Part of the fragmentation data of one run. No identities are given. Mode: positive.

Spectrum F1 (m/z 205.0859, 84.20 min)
[130.1548, 540]
[144.9459, 2107]
[149.0401, 10000]
[158.1768, 526]
[160.1342, 374]
[162.1891, 470]
[163.0570, 1869]
[163.9729, 908]
[187.2379, 7598]
[188.2194, 803]

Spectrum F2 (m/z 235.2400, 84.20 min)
[105.0338, 376]
[118.1227, 10000]
[132.1388, 154]
[132.9630, 224]
[156.9998, 278]
[179.1063, 361]
[193.0205, 1755]
[193.1227, 158]
[207.0803, 501]
[217.1954, 326]

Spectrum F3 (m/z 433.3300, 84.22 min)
[98.9843, 10000]
[106.9002, 183]
[149.0225, 255]
[154.1207, 280]
[208.9530, 2791]
[210.9499, 2886]
[212.9461, 345]
[320.9182, 472]
[322.9153, 437]
[433.3261, 291]

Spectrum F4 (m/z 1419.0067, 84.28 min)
[825.5544, 4493]
[851.8607, 3215]
[853.7639, 4891]
[871.6815, 3684]
[872.6810, 5192]
[1331.0474, 3136]
[1359.5280, 3855]
[1376.9935, 4117]
[1400.7034, 10000]
[1401.4379, 4567]

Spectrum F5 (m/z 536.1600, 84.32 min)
[149.0450, 3545]
[167.0555, 1299]
[281.0513, 5098]
[299.0619, 10000]
[320.9194, 1194]
[359.0289, 1492]
[415.0368, 5420]
[417.8574, 2861]
[476.8704, 7417]
[503.1078, 1214]

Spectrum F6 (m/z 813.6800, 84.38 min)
[184.0267, 10000]
[207.9902, 1183]
[606.7706, 892]
[628.8606, 529]
[715.7196, 562]
[726.6692, 1335]
[728.7869, 849]
[753.7703, 483]
[754.8076, 904]
[795.8160, 3494]

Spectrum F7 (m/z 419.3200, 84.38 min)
[95.0856, 137]
[117.0699, 2195]
[123.0413, 161]
[137.0573, 209]
[149.0234, 2272]
[271.1180, 138]
[335.8310, 285]
[359.8332, 551]
[360.8390, 10000]
[378.8485, 401]

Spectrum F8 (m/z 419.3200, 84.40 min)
[149.0405, 1925]
[221.1845, 809]
[275.1508, 10000]
[293.1410, 3152]
[297.1568, 1957]
[359.1560, 2233]
[360.2272, 787]
[360.9947, 854]
[401.4005, 3882]
[402.3335, 1343]

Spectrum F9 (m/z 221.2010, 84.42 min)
[123.0248, 863]
[133.0259, 657]
[136.0554, 616]
[151.0908, 1500]
[159.0427, 469]
[163.2021, 1442]
[165.1327, 2423]
[179.2299, 3203]
[193.1311, 2495]
[203.1837, 10000]

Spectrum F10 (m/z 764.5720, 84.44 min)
[623.7167, 2396]
[640.7440, 4514]
[662.6598, 1502]
[679.8529, 3007]
[704.5304, 4491]
[721.7688, 3492]
[728.8234, 1552]
[729.9712, 1890]
[746.7151, 10000]
[747.8401, 2839]

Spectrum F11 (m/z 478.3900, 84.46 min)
[167.9939, 276]
[263.9021, 213]
[304.9041, 1184]
[320.9163, 193]
[322.9149, 3101]
[360.8388, 2727]
[394.8454, 219]
[418.8559, 1204]
[419.8525, 10000]
[437.8635, 304]

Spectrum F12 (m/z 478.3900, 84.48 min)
[393.4138, 2083]
[418.2048, 5331]
[419.0898, 4001]
[419.8380, 2263]
[420.4519, 2693]
[436.3670, 2873]
[447.5005, 1486]
[459.7378, 3564]
[460.4306, 10000]
[461.3923, 6859]

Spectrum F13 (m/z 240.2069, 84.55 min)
[100.0850, 3748]
[114.0611, 239]
[141.1296, 583]
[142.1736, 120]
[164.1494, 527]
[180.2015, 755]
[181.1656, 10000]
[182.0728, 322]
[222.1414, 1145]
[223.1943, 625]

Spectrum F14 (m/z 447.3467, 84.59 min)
[85.1015, 1609]
[141.1010, 6069]
[149.1469, 366]
[287.9673, 407]
[289.1460, 10000]
[307.1997, 3181]
[387.0714, 223]
[429.3604, 373]
[430.2880, 138]
[431.1977, 529]

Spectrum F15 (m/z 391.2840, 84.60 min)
[71.0892, 1246]
[113.1010, 2903]
[148.9885, 8467]
[167.1172, 1793]
[261.1696, 1592]
[277.7794, 272]
[279.1491, 10000]
[280.0059, 194]
[331.3045, 111]
[373.3440, 523]

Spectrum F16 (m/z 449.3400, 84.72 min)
[141.1372, 3672]
[142.1259, 3086]
[289.2619, 4277]
[290.2437, 10000]
[291.1666, 5439]
[350.1988, 2177]
[389.2758, 2903]
[431.4138, 9922]
[432.3008, 2394]
[433.2137, 1945]

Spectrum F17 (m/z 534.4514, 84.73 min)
[296.3257, 1363]
[415.9084, 3007]
[449.1373, 1817]
[474.1583, 4814]
[474.9724, 4534]
[475.9204, 1590]
[493.1529, 1427]
[499.3162, 1761]
[516.3431, 10000]
[517.4947, 5492]

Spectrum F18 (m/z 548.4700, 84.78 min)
[463.2448, 1610]
[474.2406, 1462]
[475.4039, 6125]
[488.5014, 4559]
[489.2817, 2108]
[490.3398, 3238]
[491.2829, 1510]
[513.3619, 1596]
[530.5068, 10000]
[531.3907, 7171]

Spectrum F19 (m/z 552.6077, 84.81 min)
[296.3568, 5063]
[297.2981, 726]
[496.3790, 1430]
[534.7305, 10000]
[535.8190, 5029]

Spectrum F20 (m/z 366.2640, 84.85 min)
[267.2935, 734]
[278.2347, 739]
[291.7842, 1110]
[306.2190, 3635]
[309.1681, 1583]
[322.2533, 1958]
[323.2815, 978]
[324.2769, 1439]
[348.3006, 10000]
[349.2758, 3423]

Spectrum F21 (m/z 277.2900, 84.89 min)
[132.0988, 3320]
[146.1429, 10000]
[193.1419, 181]
[203.1183, 331]
[217.1714, 284]
[221.0219, 259]
[231.2096, 201]
[235.1427, 534]
[259.2210, 1459]
[260.1273, 406]

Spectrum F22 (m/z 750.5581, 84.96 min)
[361.3498, 630]
[390.2970, 2465]
[412.3506, 911]
[626.7410, 1866]
[652.7755, 1243]
[690.6840, 636]
[707.5851, 10000]
[708.4371, 692]
[732.1367, 690]
[732.7922, 2374]

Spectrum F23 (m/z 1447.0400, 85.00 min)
[576.7678, 1116]
[853.6890, 3301]
[854.5958, 3362]
[871.5242, 5420]
[872.7640, 10000]
[1192.2179, 985]
[1192.8267, 853]
[1362.1073, 942]
[1387.7719, 1482]
[1428.8297, 813]

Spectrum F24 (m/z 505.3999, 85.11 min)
[281.1635, 925]
[283.1535, 848]
[417.1535, 1375]
[445.3023, 2849]
[445.9832, 1456]
[469.4512, 889]
[476.2551, 918]
[487.4373, 10000]
[488.4157, 2061]
[497.0415, 2342]

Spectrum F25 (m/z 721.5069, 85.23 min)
[184.0883, 5012]
[595.5154, 3103]
[597.7578, 5153]
[605.9032, 2598]
[623.5837, 3074]
[661.3958, 10000]
[662.3881, 2600]
[702.8378, 2815]
[703.8533, 5881]
[704.7391, 6049]

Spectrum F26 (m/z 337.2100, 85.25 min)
[207.1706, 1106]
[253.2283, 899]
[266.2281, 931]
[277.2920, 6377]
[279.1628, 1709]
[293.1701, 951]
[309.2821, 1013]
[319.2733, 10000]
[320.2601, 2148]
[328.3871, 1058]

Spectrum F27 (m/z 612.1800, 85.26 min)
[149.0448, 1277]
[221.0842, 1907]
[239.0948, 1592]
[285.0086, 1016]
[299.0619, 1329]
[301.0588, 1139]
[355.0695, 6509]
[356.0703, 3721]
[357.0670, 10000]
[417.0350, 1257]

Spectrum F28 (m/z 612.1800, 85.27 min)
[283.1595, 670]
[355.0652, 6499]
[356.1032, 4631]
[357.0603, 10000]
[527.2990, 673]
[552.4067, 639]
[579.0753, 720]
[593.6661, 934]
[594.4491, 1257]
[595.3859, 2081]

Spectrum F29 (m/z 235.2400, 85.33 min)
[105.0337, 418]
[118.1228, 10000]
[132.1384, 228]
[132.9631, 273]
[156.9993, 310]
[179.1067, 423]
[193.0205, 1564]
[207.0805, 571]
[217.1581, 225]
[217.1951, 371]

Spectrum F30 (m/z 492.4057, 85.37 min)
[431.6628, 781]
[432.2700, 2966]
[433.2003, 1986]
[434.2796, 826]
[447.4368, 10000]
[448.4354, 1124]
[450.4913, 881]
[474.4048, 5566]
[475.3831, 3186]
[476.2518, 875]

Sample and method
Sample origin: Homo sapiens
Instrument: LTQ Orbitrap Velos
Sample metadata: method: lipidomics, positive mode, LC-MS/MS, LTQ Orbitrap Velos; extract: MPLEx chloroform/methanol, lipid phase; treatment: icMERS-CoV infection; material: primary human airway epithelial cells; time: 12 h
Project: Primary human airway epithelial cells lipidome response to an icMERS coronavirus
